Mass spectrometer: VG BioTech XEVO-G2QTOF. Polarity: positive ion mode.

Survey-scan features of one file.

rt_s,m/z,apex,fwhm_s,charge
204,422.196,1.0e3,1,-
205,175.149,1.7e3,1,-
205,608.284,1.5e3,1,1
205,179.108,6.4e2,1,-
205,179.031,6.2e2,2,-
205,607.286,1.8e3,1,-
205,625.304,1.4e3,1,-
205,167.141,1.1e3,1,-
205,640.276,7.7e2,2,1
205,422.201,5.7e2,1,-
206,438.192,6.5e2,3,-
206,608.263,7.5e2,1,-
206,307.095,6.9e2,1,-
206,622.282,7.0e2,1,-
206,195.066,9.8e2,1,-
206,608.294,8.9e2,1,-
206,608.280,8.7e2,1,-
206,588.264,9.8e2,2,-
206,147.043,8.7e2,2,-
206,195.064,1.4e3,2,-
206,750.326,6.4e2,2,-
207,642.297,1.4e3,3,1
207,622.271,6.5e2,2,-
207,642.284,1.8e3,1,-
207,624.294,1.4e3,1,-
207,151.075,1.1e3,3,-
207,624.266,8.6e2,1,-
207,369.187,7.4e2,0,-
207,219.173,6.7e2,1,-
207,607.274,6.6e2,2,-
207,640.283,8.2e2,1,1
207,329.107,6.6e2,1,-
207,95.087,5.8e2,1,-
207,451.158,1.2e3,1,-
208,430.228,1.1e3,3,1
208,440.107,7.4e2,0,-
208,201.164,7.3e2,4,-
208,240.158,5.7e2,2,-
208,388.203,1.5e3,1,-
208,179.142,1.5e3,2,-
208,381.226,5.5e2,2,-
208,95.085,1.1e3,2,-
208,451.167,6.0e2,1,1
208,123.080,1.2e3,3,-
208,113.059,1.1e3,3,-
208,388.209,1.1e3,2,-
208,389.217,6.0e2,1,-
208,508.180,1.2e3,2,-
208,151.147,7.3e2,3,-
208,451.149,6.4e2,1,-
208,119.085,8.6e2,3,-
208,440.113,7.4e2,1,-
208,226.151,6.5e2,3,-
208,210.111,6.1e2,1,-
208,433.255,5.9e2,2,-
209,219.173,7.9e2,3,-
209,329.105,1.3e3,2,-
209,165.127,1.3e3,3,-
209,147.116,9.1e2,4,-
209,421.148,7.3e2,1,-
209,389.211,7.9e2,1,-
209,430.220,5.5e2,1,-
209,388.203,1.6e3,1,-
209,165.090,5.7e2,2,-
209,227.162,9.1e2,4,-
209,173.133,5.8e2,1,-
209,400.219,5.7e2,2,-
209,201.162,8.6e2,2,-
209,441.114,5.7e2,3,-
210,432.267,6.5e2,1,-
210,520.184,8.2e2,2,-
210,642.294,5.9e2,1,-
210,422.104,7.5e2,1,-
210,137.097,7.0e2,2,-
210,233.087,6.0e2,2,-
211,209.148,9.4e2,1,-
211,750.313,6.9e2,1,1
211,147.043,1.7e3,3,-
211,158.960,1.1e3,6,-
211,198.117,9.8e2,2,-
211,237.186,7.8e2,2,-
211,209.154,9.4e2,1,-
211,137.094,6.7e2,3,-
211,489.285,6.0e2,1,-
212,477.197,6.0e2,1,-
212,507.205,6.3e2,1,-
212,628.298,1.2e3,2,-
212,179.106,6.6e2,3,-
213,608.291,1.7e3,2,-
213,624.287,1.1e3,2,1
213,133.101,6.9e2,1,-
213,506.201,1.8e3,3,-
213,191.143,1.3e3,2,1
213,628.320,7.5e2,1,-
213,609.287,6.6e2,2,-
214,175.148,1.5e3,3,-
214,177.052,6.3e2,1,-
214,492.211,1.1e3,1,-
214,173.132,9.5e2,3,-
214,750.325,8.0e2,2,-
214,237.185,6.9e2,1,-
214,436.105,5.7e2,1,-
214,293.098,5.5e2,2,-
214,259.083,7.7e2,1,-
215,421.143,1.0e3,3,-
215,400.218,9.5e2,3,1
215,428.251,5.8e2,2,-
215,97.028,1.1e3,3,-
215,469.122,6.0e2,1,-
215,241.072,6.6e2,3,-
215,469.136,6.7e2,1,-
215,325.111,5.9e2,1,-
215,464.176,1.5e3,3,-
215,259.079,9.9e2,2,-
215,115.038,9.5e2,2,-
215,145.049,1.0e3,2,-
215,163.059,7.1e2,2,-
215,121.028,9.3e2,3,-
215,469.129,5.8e2,1,-
215,85.028,5.7e2,3,-
215,641.282,5.9e2,1,-
216,127.038,7.9e2,3,-
216,493.213,6.3e2,2,-
216,375.163,6.2e2,2,-
216,640.280,1.4e3,3,-
216,922.338,6.9e2,2,-
216,469.123,6.0e2,1,-
216,145.047,7.2e2,1,-
216,205.086,1.3e3,3,1
216,626.312,7.5e2,1,-
216,624.279,6.4e2,1,-
216,469.134,9.0e2,2,-
216,438.195,8.3e2,2,-
216,477.194,7.2e2,2,1
217,265.107,1.3e3,3,1
217,520.180,1.2e3,2,1
217,402.163,6.8e2,2,-
217,464.170,6.7e2,1,-
217,237.182,5.6e2,2,-
217,624.287,7.0e2,1,-
217,640.260,6.2e2,1,-
218,191.143,1.3e3,3,1
218,133.101,7.2e2,1,-
218,622.264,6.7e2,4,-
218,173.131,5.8e2,3,-
218,195.066,7.0e2,3,-
218,191.141,1.2e3,4,-
218,225.150,8.2e2,1,-
218,158.003,5.9e2,4,-
218,224.163,7.3e2,3,-
218,255.198,5.8e2,0,-
218,201.163,1.9e3,3,-
218,339.108,9.9e2,3,-
218,626.297,7.7e2,5,1
219,219.174,1.4e3,4,-
219,175.148,6.9e2,5,-
219,381.229,6.9e2,3,-
219,772.354,1.1e3,3,1
220,181.085,9.4e2,2,-
220,624.285,6.9e2,2,1
220,317.029,5.9e2,3,-
220,391.081,6.7e2,3,-
221,734.323,6.7e2,3,-
221,307.128,6.0e2,1,-
221,201.166,7.4e2,1,-
221,501.185,1.4e3,4,-
222,462.234,8.9e2,3,-
222,589.247,6.0e2,1,-
222,455.127,1.8e3,1,-
222,295.104,6.6e2,1,-
223,501.190,9.7e2,2,-
223,207.135,6.9e2,1,-
223,519.198,1.1e3,3,1
223,225.150,6.0e2,1,-
223,501.182,8.3e2,1,-
224,375.152,6.6e2,2,-
224,537.210,8.6e2,2,1
224,537.197,6.6e2,1,-
224,209.153,1.8e3,3,-
224,624.287,8.4e2,1,-
224,207.138,7.4e2,3,-
225,603.269,5.9e2,1,-
225,549.258,1.4e3,1,-
225,434.143,1.2e3,1,-
225,434.162,8.1e2,1,-
225,414.223,5.6e2,3,-
226,241.074,1.9e3,1,-
226,620.255,9.3e2,1,-
226,603.261,1.0e3,1,-
226,253.144,1.0e3,1,-
226,843.283,7.7e2,1,1
226,503.090,6.6e2,1,-
226,1012.904,5.7e2,1,-
226,417.166,1.4e3,3,-
226,827.337,9.6e2,2,1
226,225.167,6.9e2,1,-
226,365.136,1.7e3,3,-
226,1012.935,9.2e2,1,-
226,817.345,7.4e2,1,-
226,297.108,6.1e2,2,-
226,816.831,1.4e3,2,2
226,603.272,1.2e3,2,2
226,528.235,1.2e3,1,-
226,359.170,9.7e2,1,-
226,207.135,6.6e2,1,-
226,620.759,5.5e2,1,-
226,842.287,1.6e3,2,1
226,215.127,8.7e2,1,-
226,621.252,7.0e2,1,-
226,657.335,6.8e2,2,-
226,690.271,6.4e2,1,-
226,800.361,5.9e2,2,-
226,435.149,1.3e3,3,-
226,428.150,1.2e3,2,1
226,217.070,1.1e3,1,-
226,225.158,6.5e2,1,-
226,501.093,6.4e2,2,-
226,1210.019,6.1e2,3,-
226,808.334,5.8e2,1,-
226,139.075,5.6e2,3,-
226,921.418,1.5e3,1,1
226,391.123,1.2e3,2,-
226,157.049,8.2e2,2,-
226,289.164,7.5e2,4,-
226,808.360,6.9e2,1,-
226,227.126,6.7e2,1,-
226,604.269,5.6e2,2,-
227,174.076,1.7e3,4,-
227,659.276,1.6e3,2,-
227,396.195,1.5e3,2,-
227,417.180,1.1e3,2,-
227,289.168,9.3e2,1,1
227,800.859,5.5e2,1,-
227,245.138,1.3e3,3,-
227,1210.522,1.1e3,3,1
227,325.112,1.1e3,1,-
227,260.086,9.1e2,3,-
227,199.063,5.7e2,2,-
227,1315.585,5.6e2,1,-
227,277.092,1.9e3,3,-
227,1013.930,1.2e3,3,2
227,790.395,1.0e3,2,-
227,193.049,1.0e3,3,-
227,435.141,9.8e2,1,-
227,528.249,8.9e2,1,-
227,235.133,7.4e2,3,-
227,109.028,7.6e2,1,-
227,1210.500,6.6e2,1,1
227,457.139,6.4e2,1,-
227,223.060,1.8e3,3,-
227,448.115,8.5e2,1,-
227,169.050,6.4e2,1,-
227,491.205,6.3e2,2,-
227,808.856,6.2e2,2,-
227,821.311,5.7e2,1,-
227,619.746,1.8e3,4,2
227,85.028,1.5e3,3,-
227,264.153,9.9e2,3,-
227,1236.470,7.2e2,3,-
227,818.345,6.8e2,2,-
227,816.838,1.7e3,2,-
227,253.143,1.1e3,2,-
227,559.192,8.4e2,1,-
227,1014.416,5.6e2,2,1
227,448.098,1.2e3,0,-
227,827.322,9.1e2,1,-
227,211.132,7.3e2,3,-
227,147.042,5.9e2,1,-
228,528.222,8.7e2,2,-
228,1211.003,7.0e2,1,-
228,1211.019,9.8e2,2,-
228,1013.428,1.5e3,3,-
228,690.286,1.2e3,1,-
228,620.748,8.6e2,3,1
228,827.350,6.7e2,3,-
228,491.216,8.5e2,2,-
228,603.260,8.0e2,1,-
228,816.819,6.8e2,1,-
228,490.179,6.6e2,1,-
228,501.088,6.4e2,2,-
228,217.071,8.7e2,1,-
228,428.147,6.2e2,1,-
228,155.106,6.1e2,2,-
228,815.834,7.5e2,1,-
228,808.340,7.0e2,1,-
228,1020.480,6.8e2,3,-
228,438.234,5.9e2,2,-
228,626.300,1.3e3,2,-
228,219.174,1.1e3,4,-
228,503.296,1.5e3,3,-
228,401.159,1.5e3,3,-
228,381.228,8.0e2,2,-
228,842.307,6.8e2,1,-
229,233.142,9.6e2,1,-
229,603.274,9.3e2,1,-
229,481.169,6.5e2,1,-
229,203.178,6.4e2,1,-
229,608.296,1.2e3,1,1
229,417.173,1.1e3,2,-
229,490.173,8.8e2,2,1
229,177.056,7.7e2,2,-
229,253.145,5.6e2,1,-
229,201.164,1.2e3,3,-
229,296.104,7.4e2,1,-
229,603.262,6.1e2,0,1
229,654.257,7.4e2,2,-
229,481.179,1.4e3,3,-
229,449.115,9.6e2,2,-
229,435.140,6.0e2,1,-
229,205.088,5.6e2,2,-
230,481.190,1.1e3,2,-
230,413.206,5.9e2,1,-
230,684.264,6.9e2,2,-
230,576.271,6.4e2,2,-
230,608.288,1.4e3,1,-
230,449.108,7.9e2,1,-
230,592.289,7.9e2,2,-
231,608.266,6.3e2,1,1
231,359.174,7.7e2,1,-
231,449.113,7.2e2,1,-
231,567.183,1.6e3,2,1
231,153.126,5.8e2,2,-
231,201.164,5.6e2,2,-
232,135.116,8.6e2,3,-
232,327.089,6.4e2,2,-
232,500.276,1.5e3,3,-
232,365.134,1.5e3,3,-
232,453.261,5.7e2,2,-
232,448.106,7.7e2,2,-
232,185.081,5.9e2,2,-
232,594.291,5.8e2,1,-
232,263.154,6.1e2,1,-
232,158.960,8.0e2,3,-
232,594.280,6.9e2,2,-
232,423.205,7.4e2,3,1
233,1018.468,1.5e3,2,1
233,490.167,9.3e2,2,-
233,640.280,7.1e2,2,-
233,175.075,6.0e2,2,-
233,207.137,1.8e3,3,1
233,467.109,8.8e2,1,-
233,309.081,5.6e2,2,-
233,608.277,6.2e2,1,-
233,1234.445,8.4e2,1,-
234,123.079,5.8e2,2,-
234,1221.300,7.2e2,2,-
234,182.079,7.1e2,1,-
234,1234.428,8.7e2,2,-
234,450.112,1.2e3,2,-
234,182.081,1.2e3,2,-
234,315.142,1.0e3,1,-
235,295.102,6.3e2,3,-
235,450.106,1.1e3,1,-
235,1221.317,8.9e2,1,1
235,315.148,7.9e2,1,-
236,1274.234,6.1e2,1,-
236,301.035,1.8e3,4,-
236,594.281,9.7e2,2,-
236,626.299,7.8e2,1,-
236,609.307,6.6e2,2,-
236,406.201,7.0e2,2,-
236,440.247,9.5e2,1,-
236,363.142,7.1e2,1,1
236,450.113,9.6e2,2,-
237,609.291,1.2e3,3,-
237,163.132,1.0e3,2,-
237,315.142,1.6e3,3,-
237,590.273,5.5e2,1,-
237,363.145,9.5e2,1,-
237,139.073,5.5e2,1,-
237,476.193,1.8e3,3,-
237,449.103,1.6e3,0,-
237,522.225,6.8e2,1,-
237,185.076,5.8e2,1,-
238,609.303,5.7e2,0,-
238,370.243,1.4e3,3,-
238,311.236,6.5e2,2,-
238,167.069,6.2e2,2,-
238,255.196,6.0e2,2,-
238,500.272,5.6e2,2,-
238,504.206,5.5e2,1,-
238,522.216,1.4e3,1,-
238,185.081,9.9e2,4,-
238,163.137,6.7e2,1,-
238,785.436,9.3e2,2,-
238,576.270,7.9e2,2,-
238,785.426,7.6e2,3,-
238,329.242,6.2e2,1,-
238,599.224,8.5e2,2,-
238,237.186,8.2e2,1,1
238,443.315,1.1e3,2,-
238,139.075,9.5e2,3,-
238,599.208,6.6e2,1,-
238,594.277,6.1e2,2,-
238,173.132,5.6e2,1,-
238,504.198,5.9e2,1,-
239,425.305,1.8e3,3,1
239,625.287,6.0e2,2,-
239,219.174,9.7e2,7,-
239,605.369,7.6e2,3,1
